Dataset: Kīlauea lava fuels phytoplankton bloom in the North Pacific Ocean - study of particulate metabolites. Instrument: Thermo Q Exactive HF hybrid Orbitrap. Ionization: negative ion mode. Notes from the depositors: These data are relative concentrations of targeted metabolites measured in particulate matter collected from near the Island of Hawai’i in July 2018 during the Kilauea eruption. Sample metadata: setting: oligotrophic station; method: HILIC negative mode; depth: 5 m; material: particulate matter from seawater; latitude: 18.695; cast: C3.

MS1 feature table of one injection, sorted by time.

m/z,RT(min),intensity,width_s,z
233.1547,7.30,7.3e4,6,-
428.8375,7.30,6.6e4,10,-
123.9011,7.31,2.6e5,31,-
164.0346,7.31,1.4e5,32,-
152.9704,7.31,7.0e4,23,-
199.1699,7.31,6.6e4,13,-
152.0346,7.31,6.4e4,9,-
93.0335,7.33,3.1e5,45,-
92.0494,7.33,2.1e5,25,-
91.0290,7.33,1.4e5,11,-
92.0243,7.33,1.1e5,12,-
411.0902,7.33,8.9e4,8,-
87.0076,7.33,8.2e4,44,-
161.0449,7.33,6.6e4,14,-
96.0079,7.33,5.6e4,15,-
119.0340,7.35,2.3e5,6,-
116.9490,7.35,8.8e4,6,-
157.0115,7.35,8.7e4,20,-
131.0834,7.36,2.7e5,18,-
265.1483,7.36,9.0e4,42,-
61.0273,7.38,2.0e5,19,-
190.9747,7.39,8.2e4,15,-
73.0283,7.41,1.9e5,52,-
61.0362,7.41,1.1e5,15,-
117.0183,7.41,9.5e4,8,-
112.9982,7.41,9.2e4,9,-
125.9898,7.42,9.1e4,7,-
95.9830,7.44,3.1e5,9,-
141.0006,7.44,2.0e5,31,-
211.2824,7.44,8.6e4,20,-
206.1630,7.44,7.0e4,9,-
128.9929,7.45,2.0e5,10,-
107.0352,7.47,3.0e5,15,-
60.9572,7.47,1.8e5,13,-
298.9570,7.47,1.3e5,18,-
61.0096,7.47,1.2e5,29,-
108.9865,7.47,7.7e4,13,-
148.0431,7.47,6.2e4,9,-
61.0269,7.48,2.3e5,25,-
63.9996,7.48,1.0e5,23,-
